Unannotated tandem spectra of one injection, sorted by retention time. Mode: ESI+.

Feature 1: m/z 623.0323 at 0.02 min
289.9327  41 / 331.9424  62 / 351.9497  52 / 393.9633  158 / 413.9695  114 / 415.9677  98 / 455.9844  122 / 457.9786  41 / 475.9893  163 / 477.9853  312 / 540.0037  843 / 541.0069  88 / 558.0164  254 / 623.0324  999

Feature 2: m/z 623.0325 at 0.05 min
289.9307  53 / 331.9442  79 / 351.9498  54 / 393.9634  175 / 413.9692  99 / 415.9653  96 / 455.9818  151 / 457.9786  45 / 475.9892  162 / 477.9855  316 / 540.0037  886 / 541.0052  86 / 558.0167  267 / 623.0320  999

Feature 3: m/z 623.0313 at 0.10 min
289.9300  49 / 331.9440  67 / 351.9503  47 / 393.9636  152 / 413.9734  105 / 415.9655  127 / 455.9821  138 / 475.9885  168 / 477.9846  269 / 540.0044  831 / 541.0092  98 / 558.0152  282 / 623.0314  999

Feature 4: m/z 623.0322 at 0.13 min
289.9299  52 / 331.9446  75 / 351.9499  65 / 393.9628  173 / 413.9679  106 / 415.9666  105 / 455.9827  150 / 475.9885  169 / 477.9852  307 / 478.9826  40 / 540.0042  796 / 541.0065  102 / 558.0149  225 / 623.0317  999

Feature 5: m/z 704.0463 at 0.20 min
82.9910  52 / 133.9615  48 / 540.0034  78 / 602.0082  73 / 622.0222  156 / 644.0107  999 / 645.0082  165

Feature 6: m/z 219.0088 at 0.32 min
72.0475  173 / 84.0130  277 / 84.9967  999 / 86.0004  124 / 96.0152  113 / 97.9950  123 / 110.0311  157 / 124.0490  287 / 128.0452  172 / 130.0395  518 / 132.0190  208 / 156.0431  264 / 157.0531  209 / 158.0365  223

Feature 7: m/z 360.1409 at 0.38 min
84.9967  999 / 86.0647  103 / 91.0080  58 / 96.9983  412 / 108.9987  181 / 115.0112  105 / 120.0536  659 / 127.0126  691 / 132.0760  69 / 136.0370  240 / 145.0254  819 / 163.0376  190 / 165.0344  89 / 166.0638  250

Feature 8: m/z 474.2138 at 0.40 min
86.0651  579 / 87.0684  38 / 120.0537  17 / 132.0762  999 / 133.0789  91 / 136.0366  150 / 137.0212  31 / 152.0337  24 / 159.0055  11 / 268.0900  63

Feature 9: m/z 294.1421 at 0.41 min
86.0651  164 / 87.0003  76 / 88.0080  89 / 112.0114  79 / 120.0538  117 / 128.0808  109 / 132.0763  118 / 143.0331  98 / 161.0458  219 / 212.1098  323 / 230.1219  999 / 231.1255  109 / 258.1187  400 / 276.1302  232

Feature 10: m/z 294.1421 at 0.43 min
86.0650  172 / 87.0003  78 / 88.0078  85 / 120.0540  150 / 127.0126  83 / 128.0809  124 / 132.0764  127 / 143.0335  107 / 161.0457  223 / 212.1098  318 / 230.1219  999 / 231.1256  103 / 258.1183  410 / 276.1297  230

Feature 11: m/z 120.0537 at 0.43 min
77.0061  486 / 78.0099  78 / 91.0237  304 / 92.0257  44 / 93.0261  23 / 95.0192  203 / 96.0219  38 / 102.0176  74 / 103.0250  999 / 104.0284  143 / 105.0156  319 / 106.0213  30 / 118.0378  68 / 120.0526  146

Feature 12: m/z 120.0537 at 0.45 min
77.0061  425 / 78.0100  30 / 91.0237  356 / 92.0282  61 / 93.0264  34 / 93.0402  29 / 95.0185  174 / 102.0165  70 / 103.0251  999 / 104.0280  134 / 105.0159  292 / 106.0211  46 / 118.0378  80 / 120.0539  135

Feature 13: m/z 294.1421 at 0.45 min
86.0650  157 / 87.0004  91 / 88.0084  129 / 120.0535  242 / 128.0805  125 / 132.0763  118 / 143.0333  111 / 161.0459  240 / 210.0942  97 / 212.1100  356 / 230.1220  999 / 231.1249  105 / 258.1184  474 / 276.1301  225

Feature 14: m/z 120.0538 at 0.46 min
77.0059  507 / 78.0102  60 / 91.0237  415 / 92.0263  45 / 93.0371  28 / 94.0353  19 / 95.0189  272 / 102.0179  115 / 103.0249  999 / 104.0279  183 / 105.0165  299 / 117.0286  26 / 118.0379  118 / 120.0533  142

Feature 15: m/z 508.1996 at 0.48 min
103.0249  31 / 120.0536  999 / 121.0570  98 / 131.0237  42 / 149.0361  67 / 166.0642  883 / 167.0675  104 / 365.0945  14

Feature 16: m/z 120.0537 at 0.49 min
77.0059  527 / 78.0086  51 / 91.0236  403 / 92.0262  47 / 93.0278  26 / 93.0365  26 / 95.0188  196 / 102.0163  67 / 103.0248  999 / 104.0280  161 / 105.0160  403 / 106.0185  36 / 118.0397  77 / 120.0535  181

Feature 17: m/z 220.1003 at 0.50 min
84.9967  999 / 86.0643  307 / 90.0238  321 / 95.0185  386 / 97.9942  561 / 119.0449  247 / 124.0494  989 / 130.0394  942 / 132.0184  644 / 142.0620  372 / 157.0530  283 / 158.0371  595 / 184.0763  252 / 202.0878  444

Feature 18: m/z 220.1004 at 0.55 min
86.0652  164 / 90.0239  269 / 95.0188  305 / 97.9934  513 / 119.0459  176 / 124.0489  999 / 130.0382  312 / 132.0178  284 / 142.0618  295 / 158.0372  323 / 158.0744  139 / 184.0766  306 / 186.0704  184 / 202.0886  275

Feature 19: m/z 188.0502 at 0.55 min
91.0237  189 / 115.0264  379 / 116.0321  90 / 117.0311  138 / 118.0377  999 / 119.0405  65 / 128.0229  28 / 142.0406  243 / 143.0484  741 / 144.0557  269 / 146.0359  336 / 147.0388  40 / 155.0377  62 / 170.0383  115

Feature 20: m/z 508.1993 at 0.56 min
103.0249  27 / 120.0537  999 / 121.0569  90 / 131.0235  39 / 149.0357  54 / 166.0639  856 / 167.0673  103 / 188.0506  30

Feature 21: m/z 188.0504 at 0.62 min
91.0234  199 / 115.0266  371 / 116.0323  73 / 117.0312  145 / 118.0379  999 / 119.0412  74 / 142.0406  240 / 143.0485  655 / 144.0556  237 / 145.0593  20 / 146.0357  307 / 147.0389  34 / 155.0372  47 / 170.0379  81

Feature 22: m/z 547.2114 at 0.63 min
118.0378  10 / 132.0558  13 / 132.0755  12 / 144.0570  21 / 146.0358  118 / 147.0383  13 / 159.0686  31 / 188.0505  999 / 189.0535  141 / 203.1211  20 / 205.0784  210 / 206.0813  28 / 365.0969  31

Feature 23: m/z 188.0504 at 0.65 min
91.0237  209 / 115.0265  373 / 116.0311  72 / 117.0308  197 / 118.0378  999 / 119.0408  83 / 142.0404  250 / 143.0483  723 / 144.0553  244 / 145.0585  28 / 146.0359  304 / 147.0399  31 / 155.0366  57 / 170.0380  100

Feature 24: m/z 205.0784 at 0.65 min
115.0264  179 / 117.0311  124 / 118.0378  999 / 119.0412  74 / 130.0390  165 / 132.0551  283 / 142.0404  228 / 143.0482  437 / 144.0559  433 / 146.0357  966 / 147.0393  71 / 159.0685  152 / 170.0380  189 / 188.0502  152

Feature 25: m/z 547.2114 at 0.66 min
118.0382  12 / 132.0544  15 / 132.0756  18 / 144.0563  22 / 146.0355  116 / 147.0404  14 / 159.0693  31 / 188.0503  999 / 189.0538  142 / 190.0590  10 / 203.1199  20 / 205.0784  204 / 206.0815  33 / 365.0950  41

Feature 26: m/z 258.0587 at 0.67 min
83.0287  292 / 84.0131  849 / 86.0648  999 / 101.0423  89 / 102.0248  112 / 121.0040  92 / 124.0129  137 / 124.9751  128 / 127.9759  120 / 132.0770  569 / 196.1253  192 / 197.1091  325 / 225.0215  114 / 242.1344  293

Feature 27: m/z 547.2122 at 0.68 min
132.0550  17 / 132.0763  12 / 144.0560  20 / 146.0359  116 / 147.0394  15 / 159.0686  26 / 188.0502  999 / 189.0536  139 / 190.0565  11 / 203.1201  17 / 205.0784  222 / 206.0811  26 / 330.1429  11 / 365.0959  42

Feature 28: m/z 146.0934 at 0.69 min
86.0659  135 / 89.0069  86 / 90.0135  88 / 91.0233  999 / 92.0275  91 / 115.0267  265 / 116.0285  47 / 117.0296  686 / 118.0375  590 / 119.0427  51 / 128.0243  72 / 142.0405  60 / 143.0477  367 / 144.0558  296

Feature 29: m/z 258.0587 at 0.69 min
83.0278  219 / 84.0125  999 / 86.0645  765 / 102.0265  158 / 105.0410  115 / 124.0135  99 / 124.9737  163 / 127.9774  94 / 128.0464  124 / 132.0761  465 / 164.0008  111 / 197.1096  169 / 225.0202  102 / 242.1343  270

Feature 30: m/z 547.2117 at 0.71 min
132.0558  15 / 132.0763  14 / 144.0565  26 / 146.0362  125 / 147.0406  13 / 159.0680  37 / 188.0505  999 / 189.0541  125 / 190.0549  11 / 203.1195  19 / 205.0782  235 / 206.0815  29 / 330.1406  12 / 365.0969  44

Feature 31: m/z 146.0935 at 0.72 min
84.0120  41 / 86.0660  148 / 89.0070  86 / 90.0143  78 / 91.0235  999 / 92.0278  85 / 103.0239  46 / 115.0268  205 / 116.0302  68 / 117.0299  808 / 118.0371  600 / 127.0295  48 / 143.0477  396 / 144.0551  396

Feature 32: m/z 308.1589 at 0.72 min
86.0652  215 / 102.0255  246 / 112.0109  114 / 127.0131  122 / 128.0808  160 / 143.0331  193 / 146.0934  388 / 161.0460  231 / 168.0812  200 / 212.1091  466 / 224.1116  203 / 230.1217  827 / 272.1348  999 / 290.1464  420

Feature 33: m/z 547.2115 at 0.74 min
132.0545  16 / 144.0559  26 / 146.0359  131 / 147.0400  15 / 159.0691  33 / 170.0379  12 / 188.0504  999 / 189.0540  141 / 190.0568  13 / 205.0786  237 / 206.0821  28 / 365.0964  39

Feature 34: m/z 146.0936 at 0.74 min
84.0121  57 / 86.0668  118 / 89.0069  52 / 90.0143  67 / 91.0240  999 / 92.0276  104 / 115.0265  303 / 116.0296  97 / 117.0301  638 / 118.0376  813 / 119.0401  46 / 142.0403  54 / 143.0483  316 / 144.0553  388

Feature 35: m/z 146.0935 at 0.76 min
84.0119  89 / 86.0656  129 / 90.0149  77 / 91.0237  999 / 92.0268  93 / 103.0261  65 / 115.0258  284 / 116.0294  115 / 117.0302  733 / 118.0373  839 / 119.0423  106 / 128.0220  71 / 143.0476  301 / 144.0559  331

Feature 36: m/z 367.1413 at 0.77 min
130.0395  218 / 132.0546  138 / 144.0565  296 / 146.0358  605 / 156.0577  235 / 168.0574  129 / 188.0500  999 / 189.0532  128 / 203.0330  213 / 218.0481  126 / 229.0802  293 / 276.1082  129 / 332.1017  219 / 365.0957  500

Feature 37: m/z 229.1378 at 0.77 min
70.0314  64 / 72.0474  39 / 84.0499  32 / 84.9970  999 / 86.0652  222 / 87.0689  12 / 98.9450  15 / 116.0433  156 / 129.0525  38 / 144.0785  92 / 173.0599  53

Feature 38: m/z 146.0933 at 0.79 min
65.0054  47 / 86.0653  161 / 90.0152  65 / 91.0236  999 / 92.0284  63 / 115.0262  214 / 116.0270  96 / 117.0297  795 / 118.0379  609 / 119.0404  91 / 127.0281  54 / 129.0275  49 / 143.0487  285 / 144.0557  379

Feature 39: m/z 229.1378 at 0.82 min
69.0357  12 / 70.0314  118 / 72.0475  67 / 84.0483  31 / 84.9970  999 / 85.9995  11 / 86.0652  334 / 98.9465  32 / 116.0433  276 / 129.0540  20 / 144.0773  99 / 156.0576  13 / 169.0546  13 / 173.0587  71

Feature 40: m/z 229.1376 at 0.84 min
70.0313  134 / 72.0474  161 / 84.9970  999 / 86.0018  15 / 86.0648  331 / 87.0687  32 / 98.9458  37 / 116.0426  368 / 117.0465  25 / 129.0520  40 / 144.0767  90 / 156.0580  20 / 173.0589  40 / 183.0710  23

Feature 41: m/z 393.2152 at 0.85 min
144.0556  56 / 146.0360  320 / 159.0691  69 / 164.0848  99 / 188.0502  999 / 189.0537  132 / 196.1137  74 / 205.0788  154 / 212.1101  80 / 216.1051  69 / 230.1222  307 / 309.1686  305 / 339.1816  65 / 357.1929  101

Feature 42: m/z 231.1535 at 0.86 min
69.0351  61 / 70.0312  192 / 72.0474  309 / 84.9968  999 / 85.9992  60 / 86.0651  651 / 87.0688  33 / 98.9464  48 / 99.0155  33 / 116.0431  302 / 129.0487  26 / 132.0768  30 / 144.0770  80 / 173.0582  45

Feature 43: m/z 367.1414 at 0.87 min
130.0390  314 / 144.0560  293 / 146.0356  692 / 156.0573  312 / 168.0593  168 / 170.0376  169 / 183.0706  181 / 188.0504  999 / 189.0543  140 / 218.0484  138 / 229.0798  331 / 258.0977  149 / 332.1007  231 / 365.0973  257

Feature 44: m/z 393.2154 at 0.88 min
144.0567  70 / 146.0356  298 / 164.0840  114 / 188.0503  999 / 189.0543  132 / 196.1141  60 / 198.0928  56 / 205.0784  157 / 212.1101  117 / 216.1048  118 / 230.1220  343 / 309.1693  309 / 355.1757  63 / 357.1925  98

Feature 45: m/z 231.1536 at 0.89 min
69.0366  81 / 70.0319  263 / 72.0469  793 / 84.0488  66 / 84.9970  651 / 86.0653  999 / 87.0673  46 / 98.9460  108 / 116.0427  535 / 132.0773  118 / 144.0766  47 / 151.0507  51 / 173.0581  46 / 183.0687  48

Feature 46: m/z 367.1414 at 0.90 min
130.0390  217 / 144.0561  364 / 146.0356  627 / 156.0575  334 / 168.0589  141 / 170.0380  142 / 183.0712  165 / 188.0502  999 / 189.0539  142 / 229.0803  361 / 258.0986  145 / 276.1099  125 / 332.1029  274 / 365.0956  207

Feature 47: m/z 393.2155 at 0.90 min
144.0558  71 / 146.0362  299 / 150.0672  91 / 159.0691  62 / 164.0847  105 / 188.0502  999 / 189.0536  119 / 205.0784  151 / 212.1096  87 / 216.1051  135 / 230.1222  286 / 309.1685  274 / 339.1803  64 / 357.1931  103

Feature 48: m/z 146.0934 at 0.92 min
65.0051  71 / 86.0649  166 / 90.0143  41 / 91.0236  999 / 92.0259  57 / 115.0262  197 / 116.0297  121 / 117.0298  721 / 118.0377  658 / 127.0302  33 / 128.0222  38 / 142.0415  66 / 143.0475  387 / 144.0555  510

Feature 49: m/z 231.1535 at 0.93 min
69.0365  50 / 70.0310  349 / 71.0348  49 / 72.0473  999 / 84.9967  235 / 86.0648  959 / 87.0679  82 / 96.9984  42 / 98.9466  151 / 110.9464  44 / 116.0423  767 / 117.0475  44 / 132.0759  91 / 155.0440  37

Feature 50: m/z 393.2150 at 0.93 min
144.0555  76 / 146.0359  325 / 150.0670  100 / 164.0837  119 / 188.0503  999 / 189.0541  135 / 198.0927  61 / 205.0778  128 / 212.1098  82 / 216.1048  146 / 230.1218  225 / 309.1688  262 / 339.1801  74 / 357.1919  92

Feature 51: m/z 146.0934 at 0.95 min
86.0655  146 / 89.0076  76 / 90.0142  86 / 91.0235  999 / 92.0264  81 / 115.0265  241 / 116.0294  89 / 117.0303  692 / 118.0370  651 / 119.0409  47 / 127.0270  52 / 142.0407  65 / 143.0485  316 / 144.0554  273

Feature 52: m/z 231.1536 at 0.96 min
69.0347  51 / 70.0312  252 / 72.0472  895 / 84.9972  170 / 86.0651  999 / 87.0679  64 / 98.9448  95 / 107.0211  41 / 116.0433  608 / 117.0449  63 / 127.0094  39 / 132.0737  50 / 158.9755  52 / 168.0561  36

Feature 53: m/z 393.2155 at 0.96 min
144.0569  88 / 146.0358  277 / 150.0677  91 / 159.0684  68 / 164.0851  93 / 188.0506  999 / 189.0535  150 / 198.0929  63 / 205.0786  147 / 216.1049  137 / 230.1218  206 / 309.1683  251 / 339.1812  67 / 357.1930  63

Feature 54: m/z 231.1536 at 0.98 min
70.0319  281 / 72.0472  869 / 84.9959  63 / 86.0650  999 / 98.9458  110 / 105.0418  29 / 110.9472  48 / 112.0502  30 / 116.0435  548 / 117.0445  43 / 132.0755  66 / 151.0507  31 / 156.0569  38 / 176.9859  32

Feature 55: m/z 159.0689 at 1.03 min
103.0280  70 / 105.0423  83 / 115.0261  655 / 116.0244  135 / 117.0302  999 / 118.0344  212 / 130.0385  852 / 132.0557  630 / 133.0555  77 / 140.0245  88 / 142.0409  382 / 143.0452  138 / 157.0525  115 / 159.0690  149

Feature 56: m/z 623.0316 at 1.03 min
289.9304  44 / 331.9450  80 / 351.9503  62 / 393.9629  186 / 413.9703  106 / 415.9673  101 / 455.9799  134 / 475.9884  177 / 477.9849  306 / 478.9838  46 / 540.0034  804 / 541.0071  95 / 558.0156  266 / 623.0321  999

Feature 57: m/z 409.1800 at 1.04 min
118.0389  16 / 132.0545  24 / 136.0502  16 / 144.0565  49 / 146.0359  304 / 147.0378  43 / 159.0686  47 / 170.0390  27 / 188.0502  999 / 189.0530  95 / 190.0553  16 / 205.0778  123 / 206.0817  23 / 229.0887  11

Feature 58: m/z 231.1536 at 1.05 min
70.0306  330 / 72.0469  656 / 79.0253  45 / 86.0649  999 / 87.0657  32 / 98.9454  113 / 108.9966  31 / 116.0432  688 / 129.0400  36 / 132.0753  49 / 138.0662  42 / 170.0523  33 / 170.9746  40 / 176.9867  31

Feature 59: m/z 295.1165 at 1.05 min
84.0128  129 / 103.0253  88 / 107.0201  38 / 120.0537  999 / 121.0567  76 / 130.0233  37 / 131.0240  57 / 136.0364  98 / 149.0355  29 / 164.0697  29 / 166.0639  140 / 186.0708  139 / 232.0801  81 / 278.0881  20

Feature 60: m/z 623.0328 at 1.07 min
331.9420  71 / 351.9507  51 / 373.9560  36 / 393.9633  143 / 413.9696  104 / 415.9650  86 / 455.9816  133 / 457.9773  46 / 475.9903  168 / 477.9845  299 / 540.0040  779 / 541.0084  72 / 558.0148  211 / 623.0317  999

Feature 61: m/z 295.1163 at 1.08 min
84.0128  160 / 103.0252  81 / 107.0206  38 / 120.0537  999 / 121.0567  85 / 130.0241  29 / 131.0232  64 / 136.0368  61 / 149.0360  27 / 164.0707  19 / 166.0639  122 / 186.0707  128 / 232.0799  75 / 278.0888  19

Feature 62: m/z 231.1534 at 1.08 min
70.0318  181 / 72.0467  743 / 84.9963  192 / 86.0651  734 / 87.0702  43 / 98.9473  145 / 109.0361  44 / 113.0312  49 / 116.0431  999 / 117.0459  86 / 132.0764  87 / 158.9757  56 / 160.9897  46 / 166.0612  49

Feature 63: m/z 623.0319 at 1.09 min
289.9321  42 / 331.9427  83 / 351.9516  54 / 393.9627  182 / 413.9708  102 / 415.9644  100 / 455.9828  144 / 457.9772  53 / 475.9875  153 / 477.9851  291 / 540.0034  745 / 541.0084  86 / 558.0159  270 / 623.0314  999

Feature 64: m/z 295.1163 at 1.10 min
84.0126  166 / 103.0248  74 / 107.0204  36 / 120.0537  999 / 121.0570  67 / 130.0235  35 / 131.0233  55 / 136.0368  55 / 149.0362  31 / 164.0706  14 / 166.0639  102 / 186.0708  130 / 232.0799  80 / 278.0873  19

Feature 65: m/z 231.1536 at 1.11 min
70.0304  137 / 72.0473  763 / 73.0513  83 / 84.9976  58 / 86.0653  739 / 91.0225  56 / 98.9466  124 / 115.0262  54 / 116.0427  999 / 116.9586  57 / 127.0130  56 / 129.0020  54 / 130.0378  55 / 186.0696  93

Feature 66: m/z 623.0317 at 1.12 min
269.9247  42 / 289.9304  65 / 331.9430  92 / 351.9518  60 / 393.9645  163 / 413.9708  94 / 415.9670  99 / 455.9813  137 / 475.9900  192 / 477.9852  301 / 540.0028  824 / 541.0051  59 / 558.0157  254 / 623.0306  999

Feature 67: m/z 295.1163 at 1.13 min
84.0126  169 / 103.0251  88 / 107.0210  38 / 120.0538  999 / 121.0572  80 / 130.0239  30 / 131.0236  65 / 136.0369  48 / 149.0357  30 / 164.0711  15 / 166.0637  114 / 186.0708  136 / 232.0803  70 / 278.0879  20

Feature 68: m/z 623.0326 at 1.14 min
331.9413  54 / 351.9496  61 / 353.9469  43 / 393.9636  127 / 413.9708  84 / 415.9669  93 / 455.9822  137 / 457.9777  48 / 475.9897  178 / 477.9850  340 / 540.0032  779 / 541.0062  75 / 558.0153  238 / 623.0322  999

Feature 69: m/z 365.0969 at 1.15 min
84.9976  38 / 110.0425  65 / 120.0540  229 / 136.0515  41 / 144.0582  54 / 146.0367  80 / 170.0380  66 / 188.0503  133 / 200.1064  63 / 203.0346  275 / 204.0369  69 / 245.0139  42 / 337.1929  62 / 365.0954  999

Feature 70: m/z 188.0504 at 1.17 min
83.0176  88 / 91.0237  256 / 111.0155  132 / 115.0269  352 / 116.0232  65 / 117.0374  132 / 118.0379  999 / 129.0273  81 / 142.0393  196 / 143.0486  611 / 144.0559  165 / 146.0367  271 / 155.0383  84 / 170.0390  75

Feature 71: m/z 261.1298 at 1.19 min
84.0124  999 / 86.0652  692 / 114.0304  130 / 120.0525  193 / 121.0012  314 / 130.0252  254 / 142.0241  411 / 146.0352  206 / 152.0823  118 / 169.0617  177 / 170.0385  431 / 188.0515  257 / 198.0928  477 / 225.0227  267

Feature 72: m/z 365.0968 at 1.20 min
120.0540  308 / 129.0458  56 / 136.0509  123 / 144.0566  62 / 146.0356  52 / 188.0513  99 / 202.0689  47 / 203.0325  366 / 204.0359  47 / 231.0753  44 / 286.0833  43 / 309.1652  54 / 337.1891  65 / 365.0967  999

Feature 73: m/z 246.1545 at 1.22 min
84.0490  30 / 84.9972  999 / 113.0070  27 / 120.0540  70 / 122.0070  43 / 129.0531  49 / 144.0564  39 / 144.0766  147 / 146.0342  41 / 146.9731  27 / 187.0750  67 / 244.1022  27 / 244.1389  26 / 246.1581  103

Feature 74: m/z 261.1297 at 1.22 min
84.0130  999 / 86.0643  636 / 118.0384  159 / 120.0541  252 / 130.0232  174 / 132.0775  173 / 142.0248  338 / 144.0576  206 / 146.0349  308 / 169.0619  135 / 170.0385  438 / 188.0494  293 / 198.0926  391 / 225.0221  278

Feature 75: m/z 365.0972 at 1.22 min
120.0538  194 / 136.0490  80 / 146.0376  44 / 156.0588  95 / 170.0374  72 / 186.0924  47 / 188.0500  135 / 200.1124  54 / 202.0705  53 / 203.0335  337 / 228.0473  51 / 230.0640  46 / 258.0915  50 / 365.0966  999

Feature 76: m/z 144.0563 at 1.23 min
77.0065  113 / 86.0653  134 / 91.0235  220 / 95.0151  104 / 103.0255  135 / 115.0273  342 / 116.0295  98 / 117.0301  312 / 118.0382  138 / 126.0162  71 / 127.0260  123 / 128.0284  82 / 142.0395  205 / 144.0564  999

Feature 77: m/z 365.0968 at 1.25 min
102.0254  109 / 120.0533  279 / 136.0502  111 / 140.0455  68 / 144.0570  106 / 146.0358  78 / 156.0572  94 / 186.0942  70 / 188.0508  98 / 203.0342  431 / 229.0797  76 / 230.0601  75 / 337.1956  122 / 365.0954  999

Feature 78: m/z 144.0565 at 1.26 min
84.0150  76 / 95.0192  49 / 102.0184  115 / 103.0253  122 / 105.0224  59 / 115.0270  511 / 116.0356  112 / 117.0318  161 / 118.0363  64 / 127.0284  97 / 128.0289  133 / 129.0280  74 / 142.0401  195 / 144.0560  999

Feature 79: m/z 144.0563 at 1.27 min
77.0072  141 / 86.0665  81 / 91.0245  162 / 95.0177  122 / 102.0144  76 / 103.0247  127 / 105.0166  126 / 115.0261  582 / 116.0320  134 / 117.0317  127 / 127.0292  107 / 128.0231  83 / 142.0408  116 / 144.0554  999

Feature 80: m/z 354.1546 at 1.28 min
120.0539  66 / 125.0429  26 / 132.0563  29 / 133.0244  16 / 136.0508  29 / 191.0057  19 / 196.0777  19 / 224.0838  179 / 225.0879  23 / 234.0698  28 / 253.1001  25 / 280.0774  54 / 336.1414  58 / 354.1540  999

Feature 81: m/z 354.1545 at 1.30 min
116.0435  28 / 120.0523  37 / 125.0416  21 / 132.0556  29 / 133.0267  18 / 136.0486  22 / 224.0835  198 / 225.0869  15 / 234.0674  33 / 252.0844  23 / 253.0987  20 / 280.0768  41 / 336.1421  53 / 354.1534  999

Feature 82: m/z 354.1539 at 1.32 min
116.0419  21 / 120.0533  33 / 125.0418  43 / 130.9743  18 / 132.0548  24 / 166.0644  18 / 196.0748  35 / 224.0831  171 / 225.0884  17 / 234.0685  21 / 252.0805  23 / 280.0772  57 / 336.1443  47 / 354.1537  999

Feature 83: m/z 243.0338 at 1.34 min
81.0005  48 / 83.0164  48 / 84.9966  700 / 118.9874  62 / 121.0018  999 / 122.0041  134 / 136.9987  137 / 146.9842  200 / 164.9958  210 / 168.0208  62 / 179.0126  123 / 185.0586  71 / 225.0213  346 / 226.0236  50

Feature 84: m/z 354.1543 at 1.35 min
116.0430  13 / 120.0546  37 / 125.0425  36 / 132.0539  16 / 196.0746  27 / 207.0544  17 / 224.0830  202 / 225.0875  14 / 234.0671  35 / 252.0817  13 / 280.0756  51 / 281.1401  14 / 336.1415  60 / 354.1540  999

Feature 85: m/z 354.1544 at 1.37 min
116.0422  9 / 120.0532  18 / 125.0427  25 / 196.0745  31 / 207.0540  23 / 224.0833  220 / 225.0868  17 / 234.0680  35 / 252.0818  21 / 253.0976  18 / 280.0762  45 / 306.1270  12 / 336.1425  62 / 354.1537  999

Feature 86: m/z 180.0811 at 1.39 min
77.0066  30 / 91.0257  31 / 93.0386  63 / 95.0195  43 / 102.0176  21 / 103.0254  505 / 104.0287  32 / 105.0416  27 / 106.0182  27 / 114.9785  19 / 118.0366  33 / 120.0535  999 / 121.0384  103 / 133.9959  36

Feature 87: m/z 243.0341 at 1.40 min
81.0017  59 / 84.9965  615 / 86.0650  159 / 108.9999  92 / 118.9860  104 / 121.0017  999 / 122.0046  66 / 136.9991  124 / 146.9831  252 / 164.9962  182 / 168.0194  63 / 179.0128  195 / 225.0219  618 / 226.0252  99

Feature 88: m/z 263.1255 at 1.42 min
72.0460  41 / 86.0663  73 / 98.9440  84 / 103.0245  72 / 104.0287  41 / 118.0382  63 / 120.0541  999 / 121.0012  49 / 121.0570  46 / 142.0401  61 / 144.0556  54 / 146.0367  217 / 170.0393  213 / 188.0532  121

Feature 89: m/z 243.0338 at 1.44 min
84.9969  680 / 86.0643  91 / 107.9918  107 / 109.0011  86 / 118.9852  87 / 121.0012  999 / 122.0041  82 / 128.0437  66 / 136.9982  180 / 146.9843  192 / 164.9967  169 / 179.0142  224 / 225.0218  824 / 226.0262  146

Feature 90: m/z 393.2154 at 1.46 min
150.0670  719 / 164.0855  188 / 180.0802  198 / 182.0968  225 / 198.0931  387 / 210.0942  188 / 216.1053  999 / 217.1081  182 / 230.1217  681 / 307.1531  233 / 309.1689  979 / 339.1794  256 / 355.1779  197 / 357.1935  216

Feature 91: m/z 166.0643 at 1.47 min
77.0050  93 / 79.0212  70 / 84.9286  149 / 93.0402  68 / 95.0196  49 / 103.0248  641 / 119.0548  59 / 120.0538  999 / 121.0570  47 / 140.9998  59

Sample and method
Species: Amanita pantherinoides
Mass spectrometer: impact HD
Material: mushroom fruiting body tissue
Setting: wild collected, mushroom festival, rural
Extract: methanol
Data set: Mount Pisgah Mushrooms 2019 Samples
